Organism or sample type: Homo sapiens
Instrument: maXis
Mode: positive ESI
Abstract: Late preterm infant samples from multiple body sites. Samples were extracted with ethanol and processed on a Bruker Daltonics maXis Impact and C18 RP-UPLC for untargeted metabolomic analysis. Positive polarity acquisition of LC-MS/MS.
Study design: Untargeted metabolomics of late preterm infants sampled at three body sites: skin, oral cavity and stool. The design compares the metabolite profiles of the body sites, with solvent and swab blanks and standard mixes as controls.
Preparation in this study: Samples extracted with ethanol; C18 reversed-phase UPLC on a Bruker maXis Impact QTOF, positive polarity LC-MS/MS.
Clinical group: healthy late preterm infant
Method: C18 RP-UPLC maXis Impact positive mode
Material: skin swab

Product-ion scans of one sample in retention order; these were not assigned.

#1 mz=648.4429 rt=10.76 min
masses = np.array([115.0758, 117.0923, 337.1065, 338.1100, 380.2462, 409.2641, 447.3033, 467.3064, 467.8045, 495.3196, 621.4231, 648.4448])
heights = np.array([4, 7, 100, 15, 4, 3, 4, 4, 5, 4, 4, 91])

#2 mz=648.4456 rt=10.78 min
masses = np.array([87.0466, 174.0713, 175.1325, 186.1246, 232.1162, 290.1577, 337.0602, 337.1055, 338.1113, 371.2421, 389.2539, 409.2616, 438.2875, 439.2886, 447.2959, 467.3081, 496.3349, 503.3211, 505.3318, 506.3421, 525.3568, 525.8710, 563.3777, 564.3843, 583.3934, 621.4303, 648.4456])
heights = np.array([2, 2, 2, 3, 3, 2, 2, 45, 8, 2, 3, 2, 2, 2, 5, 2, 4, 2, 3, 2, 2, 2, 2, 2, 2, 4, 100])

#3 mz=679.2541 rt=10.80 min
masses = np.array([286.8849, 288.8797, 337.1075, 338.1125, 339.1064, 365.1377, 366.1411, 367.1433, 677.4200])
heights = np.array([3, 6, 54, 15, 4, 100, 24, 4, 11])

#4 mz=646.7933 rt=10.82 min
masses = np.array([115.0775, 117.0921, 174.0764, 175.1319, 186.1245, 232.1157, 249.0658, 261.1345, 313.2025, 337.1085, 351.2271, 380.2511, 387.2389, 389.2517, 409.2722, 438.2889, 438.7902, 447.2972, 467.3115, 467.8143, 505.3396, 525.3520, 525.8582, 554.3704, 563.3826, 583.4001, 621.4175, 622.4242])
heights = np.array([16, 16, 17, 21, 17, 19, 18, 22, 22, 100, 20, 17, 15, 38, 37, 32, 23, 48, 35, 21, 44, 16, 18, 15, 31, 22, 43, 16])

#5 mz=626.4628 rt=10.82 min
masses = np.array([117.0911, 478.9974, 541.0148, 542.0159, 559.0243, 622.0317, 623.0360, 623.3813, 624.0361])
heights = np.array([3, 3, 10, 3, 3, 3, 100, 3, 25])

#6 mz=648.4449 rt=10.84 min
masses = np.array([117.0923, 157.1038, 157.1259, 203.0931, 233.1787, 313.2020, 322.2086, 331.2135, 337.1053, 338.1101, 371.2437, 380.2497, 380.7473, 389.2538, 409.2686, 438.2913, 438.7895, 447.2952, 467.3096, 496.3295, 505.3391, 506.3419, 554.3792, 563.3841, 564.3719, 621.4157, 622.4225, 648.4457])
heights = np.array([2, 1, 1, 1, 1, 1, 1, 1, 11, 1, 1, 2, 1, 2, 2, 3, 2, 3, 3, 1, 2, 1, 1, 2, 1, 2, 1, 100])

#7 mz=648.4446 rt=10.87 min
masses = np.array([117.0915, 157.1039, 174.0730, 175.1348, 186.1259, 249.0667, 313.2007, 337.1069, 338.1065, 351.2259, 371.2386, 380.2512, 389.2554, 409.2675, 409.7743, 438.2949, 438.7905, 447.2958, 467.3079, 467.8114, 496.3356, 496.8385, 505.3417, 506.3479, 525.3537, 563.3819, 621.4204, 648.4446])
heights = np.array([1, 1, 1, 1, 1, 1, 1, 9, 1, 1, 1, 1, 3, 2, 1, 2, 1, 3, 2, 2, 2, 1, 3, 1, 2, 2, 3, 100])

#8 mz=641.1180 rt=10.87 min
masses = np.array([117.0926, 157.1054, 175.1341, 233.1773, 313.2017, 331.2132, 342.2219, 351.2254, 371.2433, 380.2495, 380.7474, 389.2535, 409.2679, 409.7702, 429.2848, 438.2895, 438.7935, 447.2958, 467.3138, 467.8125, 496.3329, 496.8365, 505.3381, 525.3570, 554.3719, 563.3798, 583.3951, 621.4222])
heights = np.array([54, 21, 38, 21, 27, 28, 25, 38, 28, 86, 31, 70, 96, 36, 22, 73, 36, 84, 100, 44, 59, 34, 44, 28, 28, 39, 21, 29])

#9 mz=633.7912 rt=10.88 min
masses = np.array([81.0323, 87.0452, 97.0664, 99.0808, 108.0874, 115.0754, 117.0923, 137.1059, 157.1220, 166.1301, 175.1337, 186.1222, 195.1460, 197.1176, 233.1751, 286.8843, 291.2198, 313.2034, 331.2120, 371.2467, 389.2550, 429.2897, 447.2935, 448.2961, 505.3400, 506.3396, 563.3756, 621.4201])
heights = np.array([12, 32, 10, 30, 100, 18, 70, 41, 33, 29, 53, 16, 17, 8, 32, 20, 11, 21, 17, 9, 40, 10, 58, 14, 43, 11, 19, 31])

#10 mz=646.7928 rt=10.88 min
masses = np.array([117.0933, 157.1049, 174.0730, 186.1270, 203.0944, 232.1164, 313.2003, 337.1057, 351.2245, 380.2492, 380.7532, 389.2526, 409.2722, 409.7712, 438.2900, 438.7946, 447.2955, 467.3114, 467.8093, 496.3321, 496.8375, 505.3346, 525.3513, 554.3782, 563.3809, 564.3849, 621.4212, 622.4230])
heights = np.array([28, 25, 22, 36, 29, 37, 21, 100, 32, 49, 27, 47, 40, 22, 39, 28, 58, 56, 34, 40, 30, 48, 29, 23, 55, 21, 61, 22])

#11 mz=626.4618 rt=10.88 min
masses = np.array([87.0462, 99.0825, 117.0914, 175.1351, 394.9752, 477.9920, 478.9981, 541.0102, 559.0236, 622.0330, 623.0365, 623.3776, 624.0385])
heights = np.array([2, 2, 7, 3, 3, 2, 4, 11, 4, 3, 100, 4, 26])

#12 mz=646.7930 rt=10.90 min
masses = np.array([117.0932, 157.1042, 174.0711, 175.1335, 203.0937, 232.1154, 313.2007, 337.1073, 351.2267, 351.7294, 380.2495, 380.7521, 389.2522, 409.2675, 409.7699, 438.2929, 438.7993, 447.2961, 467.3118, 467.8136, 496.3310, 505.3377, 506.3459, 525.3547, 525.8561, 563.3802, 621.4207, 622.4288])
heights = np.array([27, 25, 35, 43, 52, 24, 26, 69, 23, 21, 36, 30, 60, 58, 26, 61, 27, 100, 72, 35, 40, 49, 22, 36, 32, 56, 53, 35])

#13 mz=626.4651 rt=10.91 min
masses = np.array([115.0759, 117.0924, 175.1347, 477.9967, 478.9954, 541.0121, 542.0156, 559.0206, 622.0287, 623.0373, 623.3749, 624.0372])
heights = np.array([3, 4, 3, 3, 4, 10, 2, 2, 3, 100, 2, 25])

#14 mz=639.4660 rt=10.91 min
masses = np.array([117.0920, 175.1318, 186.1252, 233.1774, 313.1984, 331.2118, 342.2208, 351.2251, 371.2445, 380.2506, 380.7502, 389.2540, 409.2675, 409.7703, 438.2899, 438.7937, 447.2959, 467.3107, 467.8116, 496.3323, 496.8363, 505.3385, 525.3561, 554.3736, 563.3812, 583.3967, 603.4139, 621.4240])
heights = np.array([37, 30, 38, 23, 42, 28, 26, 36, 28, 62, 38, 76, 85, 54, 99, 45, 100, 84, 32, 79, 32, 58, 36, 33, 37, 23, 23, 38])

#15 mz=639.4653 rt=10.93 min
masses = np.array([117.0915, 175.1333, 186.1260, 233.1762, 313.2043, 331.2101, 351.2283, 351.7281, 371.2413, 380.2484, 380.7498, 389.2539, 409.2708, 409.7688, 438.2881, 438.7935, 439.2946, 447.2961, 448.2996, 467.3109, 467.8152, 496.3323, 505.3391, 525.3539, 525.8558, 554.3774, 563.3812, 621.4203])
heights = np.array([31, 29, 33, 31, 26, 27, 45, 26, 32, 66, 25, 82, 100, 23, 94, 46, 23, 94, 20, 74, 42, 56, 54, 43, 22, 37, 39, 24])

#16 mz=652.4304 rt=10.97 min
masses = np.array([117.0902, 154.0580, 174.0779, 209.0347, 247.0503, 249.0614, 261.1353, 307.0966, 337.1065, 338.1098, 339.1183, 365.1411, 447.2924, 505.3378, 563.3818, 621.4125, 648.1066, 648.4461, 648.7805, 649.1131, 649.2670, 649.4476, 649.7784, 650.1177])
heights = np.array([3, 2, 3, 3, 4, 3, 3, 4, 77, 9, 3, 2, 3, 2, 4, 3, 2, 13, 92, 100, 2, 38, 15, 3])

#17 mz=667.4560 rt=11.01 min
masses = np.array([115.0771, 174.0742, 380.2482, 389.2506, 409.2693, 438.8014, 445.2828, 447.2978, 467.3055, 505.3389, 525.3478, 563.3749, 664.4834, 667.4543])
heights = np.array([4, 4, 7, 4, 5, 4, 4, 3, 3, 4, 3, 5, 4, 100])

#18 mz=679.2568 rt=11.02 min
masses = np.array([288.8807, 337.1056, 338.1138, 365.1386, 366.1436, 367.1442, 677.4169])
heights = np.array([5, 42, 10, 100, 22, 2, 7])

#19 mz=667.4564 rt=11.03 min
masses = np.array([117.0917, 157.1239, 175.1345, 233.1743, 244.1697, 261.1362, 331.2000, 342.2229, 342.7221, 365.1396, 380.2502, 389.2555, 409.2720, 437.2945, 438.2878, 438.7964, 447.3007, 496.3257, 505.3503, 506.3648, 525.3598, 525.8585, 554.3835, 583.4041, 619.4030, 621.4303, 664.4713, 667.4567])
heights = np.array([2, 2, 3, 2, 3, 4, 2, 2, 2, 2, 3, 3, 3, 2, 4, 2, 4, 2, 3, 2, 2, 2, 2, 2, 2, 6, 2, 100])

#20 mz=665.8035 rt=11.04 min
masses = np.array([87.0445, 115.0788, 117.0903, 155.0801, 157.1207, 174.0742, 232.1151, 325.2014, 351.2255, 351.7314, 380.2448, 380.7588, 387.2388, 389.2549, 409.2673, 410.2713, 438.2932, 447.2924, 467.3092, 496.3350, 496.8413, 503.3228, 505.3346, 525.3384, 554.3759, 563.3771, 621.4153, 663.4703])
heights = np.array([43, 40, 32, 41, 37, 52, 32, 29, 46, 56, 100, 31, 39, 68, 57, 29, 64, 80, 50, 43, 43, 30, 45, 34, 46, 46, 61, 91])

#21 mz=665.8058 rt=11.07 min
masses = np.array([117.0910, 175.1355, 203.0903, 215.1453, 232.1163, 233.1779, 351.2185, 380.2508, 380.7477, 389.2531, 409.2720, 438.2881, 438.7916, 445.2754, 447.2960, 467.3109, 467.8138, 496.3398, 505.3376, 506.3473, 525.3564, 554.3766, 554.8735, 563.3762, 583.3917, 621.4277, 622.4238, 663.4613])
heights = np.array([69, 75, 59, 39, 29, 44, 30, 70, 40, 88, 57, 63, 36, 30, 94, 100, 56, 42, 82, 35, 48, 30, 45, 42, 34, 85, 30, 52])

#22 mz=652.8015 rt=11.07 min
masses = np.array([87.0468, 99.0843, 108.0877, 115.0774, 117.0913, 137.1066, 157.1268, 166.1300, 175.1344, 186.1267, 195.1507, 233.1786, 255.1674, 291.2189, 337.1068, 338.1097, 339.1119, 389.2497, 447.2928, 448.3042, 503.3230, 505.3349, 563.3967, 564.3805, 621.4260, 649.1130, 649.4478, 649.7845])
heights = np.array([4, 3, 12, 4, 14, 13, 10, 9, 11, 4, 6, 6, 3, 3, 100, 19, 3, 7, 6, 4, 3, 12, 4, 3, 7, 10, 10, 7])

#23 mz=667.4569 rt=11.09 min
masses = np.array([117.0923, 174.0709, 175.1340, 186.1246, 203.0954, 351.2301, 371.2380, 380.2460, 380.7512, 389.2531, 409.2703, 409.7698, 438.2921, 438.7915, 447.2972, 448.3026, 467.3152, 467.8159, 496.3360, 505.3371, 506.3480, 525.3560, 554.3711, 561.3683, 563.3831, 583.3901, 621.4210, 667.4570])
heights = np.array([3, 1, 1, 1, 1, 1, 1, 3, 2, 4, 3, 2, 3, 3, 4, 2, 3, 1, 2, 4, 1, 1, 1, 1, 3, 1, 3, 100])

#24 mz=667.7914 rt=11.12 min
masses = np.array([117.0916, 174.0729, 175.1357, 186.1259, 313.2018, 331.2099, 351.7279, 371.2425, 380.2468, 380.7503, 389.2546, 409.2681, 409.7690, 438.2891, 438.7943, 447.2951, 448.2961, 467.3112, 467.8115, 496.3310, 496.8338, 505.3370, 525.3498, 554.8738, 563.3804, 621.4206, 622.4254, 667.7929])
heights = np.array([2, 1, 1, 1, 1, 1, 1, 2, 2, 1, 4, 4, 1, 4, 2, 4, 2, 3, 2, 3, 1, 3, 1, 1, 3, 3, 1, 100])

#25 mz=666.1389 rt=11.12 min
masses = np.array([117.0908, 157.1020, 186.1241, 313.2004, 331.2120, 351.2235, 371.2421, 380.2484, 380.7523, 389.2534, 409.2701, 409.7722, 429.2822, 438.2882, 438.7924, 447.2945, 448.3026, 467.3138, 467.8139, 496.3338, 505.3387, 506.3397, 525.3549, 554.3757, 563.3795, 621.4271, 622.4260, 663.4625])
heights = np.array([52, 38, 53, 31, 27, 22, 34, 55, 32, 64, 68, 44, 29, 68, 55, 100, 22, 87, 45, 50, 75, 28, 33, 22, 52, 73, 24, 30])

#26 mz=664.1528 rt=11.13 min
masses = np.array([117.0921, 157.1058, 175.1360, 186.1233, 233.1790, 313.1999, 331.2161, 342.2216, 351.2245, 380.2502, 380.7506, 389.2548, 390.2565, 409.2698, 409.7718, 438.2876, 438.7916, 439.2937, 447.2951, 467.3109, 467.8140, 496.3353, 496.8369, 505.3381, 525.3565, 525.8521, 563.3809, 621.4229])
heights = np.array([38, 34, 27, 26, 36, 41, 27, 26, 34, 75, 36, 78, 28, 92, 42, 68, 47, 32, 87, 100, 49, 54, 45, 80, 40, 37, 51, 64])

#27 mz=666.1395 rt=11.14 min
masses = np.array([117.0919, 175.1342, 186.1255, 232.1160, 233.1782, 313.1974, 331.2110, 351.2277, 371.2437, 380.2493, 380.7507, 389.2534, 409.2679, 409.7736, 438.2867, 438.7961, 447.2957, 467.3125, 467.8165, 496.3312, 496.8349, 505.3391, 525.3519, 525.8523, 554.3672, 563.3809, 583.4015, 621.4215])
heights = np.array([48, 35, 41, 25, 25, 27, 39, 52, 36, 52, 24, 80, 49, 35, 65, 30, 90, 100, 28, 71, 25, 65, 44, 26, 33, 80, 30, 81])

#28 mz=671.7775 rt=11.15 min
masses = np.array([174.0735, 175.0690, 203.0937, 232.1168, 286.8817, 288.8823, 505.3411, 539.2755, 563.3756, 621.4205, 655.3530, 667.4572, 667.7929, 668.1265, 668.4612, 668.7957, 669.1289, 669.4604])
heights = np.array([2, 3, 2, 3, 4, 2, 2, 2, 2, 3, 2, 4, 18, 100, 92, 46, 12, 4])

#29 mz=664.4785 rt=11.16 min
masses = np.array([117.0926, 175.1336, 313.2018, 351.2248, 371.2433, 380.2480, 380.7495, 389.2541, 409.2716, 409.7697, 429.2888, 438.2892, 438.7918, 447.2936, 467.3096, 467.8152, 487.3235, 496.3329, 496.8388, 505.3344, 525.3529, 525.8574, 554.3757, 554.8727, 563.3760, 564.3873, 621.4202, 622.4263])
heights = np.array([45, 49, 40, 26, 26, 65, 28, 71, 61, 34, 25, 100, 46, 86, 93, 41, 28, 77, 41, 53, 47, 26, 36, 24, 52, 30, 75, 27])

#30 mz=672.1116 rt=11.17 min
masses = np.array([117.0893, 155.0806, 175.1333, 203.0997, 207.0204, 209.0409, 232.1121, 247.0508, 249.0645, 286.8851, 305.0835, 307.1078, 365.1519, 423.1908, 447.2975, 481.2398, 483.2209, 505.3367, 563.3813, 621.4247, 667.7968, 668.1300, 668.4642, 668.7312, 668.7959, 669.1306, 669.4556, 672.1187])
heights = np.array([4, 4, 3, 5, 3, 5, 6, 4, 8, 8, 5, 7, 6, 6, 5, 5, 5, 8, 8, 10, 4, 20, 100, 3, 71, 31, 5, 4])

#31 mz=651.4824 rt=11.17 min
masses = np.array([79.0656, 87.0457, 99.0802, 108.0867, 115.0756, 117.0912, 137.1070, 157.1218, 166.1274, 175.1330, 195.8021, 215.1472, 233.1770, 291.2150, 313.1984, 337.1066, 338.1111, 371.2433, 389.2514, 429.2834, 447.2930, 505.3342, 563.3811, 621.4163, 648.1088, 648.4503, 648.7799, 649.1036])
heights = np.array([8, 9, 11, 27, 17, 32, 14, 19, 9, 29, 7, 10, 15, 7, 6, 100, 26, 6, 15, 7, 14, 17, 12, 16, 20, 19, 18, 7])

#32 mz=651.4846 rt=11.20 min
masses = np.array([59.0513, 87.0468, 99.0802, 101.0985, 108.0867, 115.0769, 117.0924, 137.1086, 157.1217, 166.1284, 175.1313, 195.1478, 233.1778, 313.2011, 337.1055, 338.1106, 389.2531, 429.2831, 447.2952, 448.3012, 487.3313, 505.3364, 563.3813, 621.4153, 622.4306, 648.1158, 648.4385, 649.4406])
heights = np.array([5, 8, 5, 7, 28, 14, 21, 11, 16, 11, 15, 5, 15, 5, 100, 25, 10, 5, 14, 7, 7, 15, 19, 10, 7, 7, 10, 5])

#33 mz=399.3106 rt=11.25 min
masses = np.array([115.9650, 116.9753, 248.0725, 264.1058, 271.1114, 352.6806, 353.6849, 399.3103])
heights = np.array([9, 5, 5, 9, 5, 17, 7, 100])

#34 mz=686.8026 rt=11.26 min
masses = np.array([117.0933, 157.1214, 232.1124, 313.1978, 337.1010, 438.2917, 438.7851, 496.3388, 505.3509, 563.3697, 677.4503, 679.4694, 680.4785, 686.8041])
heights = np.array([4, 4, 5, 4, 5, 5, 5, 4, 5, 5, 4, 8, 4, 100])

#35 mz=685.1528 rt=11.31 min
masses = np.array([117.0917, 175.1341, 185.1129, 186.1230, 203.0942, 215.1471, 313.2005, 337.1118, 350.2162, 351.2305, 371.2434, 379.2478, 380.2479, 389.2595, 409.2729, 410.2750, 438.2945, 438.7926, 447.2928, 467.3073, 496.3367, 505.3406, 525.3538, 554.3793, 563.3875, 583.8805, 621.4301, 679.4615])
heights = np.array([64, 36, 36, 49, 41, 57, 54, 43, 32, 35, 54, 32, 54, 83, 52, 50, 47, 41, 95, 94, 100, 66, 98, 76, 64, 41, 67, 66])

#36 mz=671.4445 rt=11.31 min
masses = np.array([117.0918, 137.1062, 286.8877, 563.3798, 667.4554, 667.7911, 668.1259, 668.4601, 668.7935, 669.1273, 669.4241, 669.4657])
heights = np.array([4, 2, 2, 3, 7, 67, 100, 55, 21, 7, 2, 2])

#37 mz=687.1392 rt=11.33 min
masses = np.array([117.0924, 175.1353, 186.1246, 215.1490, 233.1775, 249.0628, 337.1022, 371.2464, 380.2504, 389.2509, 409.2690, 438.2876, 438.7926, 445.2745, 447.2943, 467.3089, 467.8111, 496.3300, 496.8342, 505.3372, 525.3536, 525.8547, 554.3725, 563.3792, 621.4192, 622.4296, 679.4612, 687.1391])
heights = np.array([4, 2, 3, 2, 2, 2, 2, 2, 2, 4, 6, 5, 2, 2, 4, 5, 3, 2, 3, 5, 3, 2, 2, 4, 3, 2, 3, 100])

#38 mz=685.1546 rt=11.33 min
masses = np.array([117.0920, 157.1050, 175.1363, 186.1237, 232.1146, 313.2004, 371.2420, 380.2447, 389.2526, 409.2679, 409.7726, 410.2748, 429.2871, 438.2878, 447.3000, 467.3090, 467.8188, 496.3387, 505.3405, 525.3516, 525.8549, 554.3731, 554.8746, 563.3748, 621.4228, 622.4313, 679.4605, 680.4697])
heights = np.array([50, 46, 41, 44, 36, 51, 32, 68, 55, 93, 33, 33, 27, 100, 79, 70, 40, 77, 50, 47, 49, 42, 30, 46, 66, 27, 65, 36])

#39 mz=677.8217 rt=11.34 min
masses = np.array([175.1355, 244.1647, 337.1064, 338.1096, 351.2254, 365.1387, 366.1438, 371.2390, 380.2494, 389.2535, 408.2619, 409.2648, 409.7697, 438.2923, 438.7926, 447.2973, 467.3123, 467.8138, 496.3330, 496.8313, 505.3414, 525.3524, 525.8560, 554.3792, 554.8787, 563.3762, 583.3872, 621.4266])
heights = np.array([15, 6, 57, 11, 9, 100, 19, 9, 10, 15, 6, 15, 9, 14, 9, 11, 15, 9, 7, 8, 9, 10, 11, 6, 6, 8, 7, 8])

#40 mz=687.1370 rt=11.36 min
masses = np.array([117.0909, 157.1016, 186.1230, 233.1766, 351.2258, 371.2428, 380.2492, 389.2548, 409.2701, 429.2835, 438.2861, 438.7920, 445.2795, 447.2942, 448.2975, 467.3113, 467.8138, 496.3291, 496.8358, 505.3400, 525.3524, 525.8477, 554.3697, 563.3804, 621.4222, 679.4666, 680.4727, 687.1395])
heights = np.array([2, 1, 2, 1, 1, 2, 3, 3, 4, 2, 3, 3, 1, 4, 2, 4, 1, 4, 2, 4, 2, 1, 2, 4, 5, 4, 1, 100])

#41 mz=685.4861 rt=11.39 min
masses = np.array([117.0917, 175.1321, 186.1267, 273.1882, 313.1971, 380.2491, 380.7466, 389.2531, 409.2661, 409.7711, 429.2909, 438.2901, 438.7898, 447.2971, 467.3112, 467.8148, 496.3344, 496.8295, 505.3403, 506.3389, 525.3481, 525.8549, 554.3677, 554.8757, 563.3802, 621.4221, 679.4655, 680.4697])
heights = np.array([48, 34, 37, 27, 26, 82, 31, 82, 68, 50, 29, 100, 56, 71, 88, 42, 72, 26, 89, 27, 74, 29, 27, 29, 85, 78, 85, 40])

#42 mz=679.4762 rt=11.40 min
masses = np.array([117.0922, 157.1046, 175.1358, 233.1730, 337.1070, 365.1385, 366.1390, 371.2469, 380.2469, 380.7447, 389.2512, 409.2679, 409.7718, 438.2906, 438.7949, 447.2932, 467.3094, 467.8147, 496.3305, 505.3372, 525.3507, 525.8571, 554.3697, 563.3788, 621.4161, 676.7862, 677.1146, 677.4506])
heights = np.array([13, 12, 10, 9, 45, 100, 22, 7, 23, 9, 20, 29, 8, 27, 11, 18, 21, 12, 16, 16, 9, 7, 9, 14, 11, 7, 9, 7])

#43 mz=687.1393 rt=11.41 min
masses = np.array([117.0930, 175.1326, 186.1250, 313.1977, 351.2263, 371.2432, 380.2482, 380.7498, 389.2544, 409.2678, 409.7688, 438.2918, 438.7923, 447.2955, 467.3125, 467.8147, 496.3322, 496.8379, 505.3355, 525.3523, 525.8527, 554.3771, 563.3801, 564.3846, 621.4222, 622.4246, 679.4657, 687.1394])
heights = np.array([3, 1, 1, 2, 2, 2, 3, 2, 3, 4, 2, 4, 2, 4, 5, 2, 3, 2, 4, 2, 2, 2, 3, 1, 4, 1, 4, 100])

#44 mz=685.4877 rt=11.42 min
masses = np.array([117.0923, 157.1229, 175.1324, 233.1775, 273.1856, 313.2001, 331.2139, 351.2258, 371.2436, 380.2489, 389.2535, 409.2709, 409.7707, 438.2908, 438.7946, 447.2937, 467.3096, 467.8132, 496.3330, 496.8345, 505.3354, 506.3401, 525.3538, 554.3766, 563.3809, 621.4218, 679.4631, 680.4671])
heights = np.array([60, 28, 36, 26, 26, 26, 34, 29, 28, 61, 63, 67, 41, 100, 36, 69, 71, 58, 77, 28, 70, 26, 68, 35, 64, 84, 66, 38])

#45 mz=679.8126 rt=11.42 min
masses = np.array([117.0918, 175.1335, 186.1241, 233.1752, 337.1069, 338.1111, 342.2238, 351.2280, 365.1389, 366.1435, 371.2417, 380.2472, 380.7500, 389.2538, 409.2708, 409.7691, 438.2875, 438.7953, 447.2926, 467.3132, 467.8114, 496.3338, 496.8295, 505.3393, 525.3570, 554.3726, 563.3774, 621.4232])
heights = np.array([12, 15, 15, 12, 71, 11, 11, 14, 100, 29, 18, 29, 11, 31, 40, 10, 30, 18, 33, 48, 12, 23, 13, 30, 12, 15, 16, 20])

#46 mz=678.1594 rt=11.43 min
masses = np.array([99.0819, 117.0909, 175.1334, 313.1999, 337.1051, 338.1091, 351.2272, 365.1380, 366.1429, 380.2477, 380.7480, 389.2503, 409.2669, 409.7733, 438.2905, 438.7896, 447.2936, 467.3122, 467.8108, 487.3295, 496.3345, 496.8354, 505.3380, 525.3536, 525.8572, 554.3755, 554.8747, 563.3809])
heights = np.array([8, 14, 13, 7, 45, 10, 11, 100, 16, 26, 10, 18, 26, 13, 29, 13, 23, 22, 13, 9, 21, 13, 22, 18, 11, 9, 8, 10])

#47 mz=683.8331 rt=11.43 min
masses = np.array([117.0915, 175.1333, 313.2034, 337.1080, 351.2264, 366.1427, 380.2498, 380.7487, 389.2529, 409.2703, 409.7715, 438.2894, 438.7910, 447.2957, 467.3113, 467.8126, 496.3319, 496.8347, 505.3350, 525.3506, 525.8528, 554.3706, 563.3794, 583.9010, 612.4156, 621.4218, 679.4689, 680.4644])
heights = np.array([37, 43, 34, 27, 48, 42, 73, 29, 76, 83, 36, 100, 49, 86, 84, 60, 69, 29, 83, 51, 33, 35, 68, 27, 26, 67, 71, 31])

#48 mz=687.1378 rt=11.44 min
masses = np.array([117.0922, 186.1234, 313.2030, 331.2114, 351.2284, 371.2426, 380.2475, 380.7484, 389.2519, 409.2704, 409.7693, 438.2874, 438.7893, 447.2953, 448.2948, 467.3094, 467.8122, 496.3319, 496.8314, 505.3374, 525.3524, 525.8557, 554.3699, 563.3810, 621.4214, 622.4248, 679.4615, 687.1391])
heights = np.array([2, 1, 2, 1, 2, 1, 3, 1, 4, 4, 1, 4, 2, 4, 1, 4, 2, 3, 1, 3, 3, 2, 2, 3, 3, 1, 3, 100])

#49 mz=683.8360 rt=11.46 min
masses = np.array([117.0921, 157.1046, 175.1331, 186.1256, 313.1983, 331.2145, 342.2248, 351.2278, 366.1422, 371.2439, 380.2466, 389.2535, 409.2698, 409.7712, 438.2893, 438.7924, 447.2961, 467.3111, 467.8144, 496.3361, 496.8329, 505.3381, 506.3455, 525.3536, 563.3794, 621.4250, 679.4624, 680.4699])
heights = np.array([32, 29, 29, 34, 28, 30, 28, 28, 30, 33, 77, 90, 89, 43, 94, 45, 79, 100, 59, 61, 30, 75, 29, 53, 78, 71, 82, 30])

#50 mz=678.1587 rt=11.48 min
masses = np.array([117.0914, 175.1336, 322.2050, 337.1073, 338.1082, 342.2202, 351.2291, 365.1389, 366.1427, 371.2453, 380.2485, 380.7512, 389.2509, 409.2673, 409.7681, 429.2893, 438.2898, 438.7881, 447.2925, 467.3102, 467.8088, 496.3351, 496.8317, 505.3341, 525.3517, 554.3811, 563.3819, 621.4189])
heights = np.array([12, 11, 9, 48, 10, 7, 14, 100, 14, 10, 17, 13, 22, 34, 8, 8, 37, 11, 21, 25, 11, 29, 11, 18, 17, 8, 16, 11])

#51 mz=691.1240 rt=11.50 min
masses = np.array([621.4239, 687.1403, 687.4723, 687.8074, 688.1422, 688.4728, 688.8058])
heights = np.array([2, 12, 100, 77, 39, 12, 3])
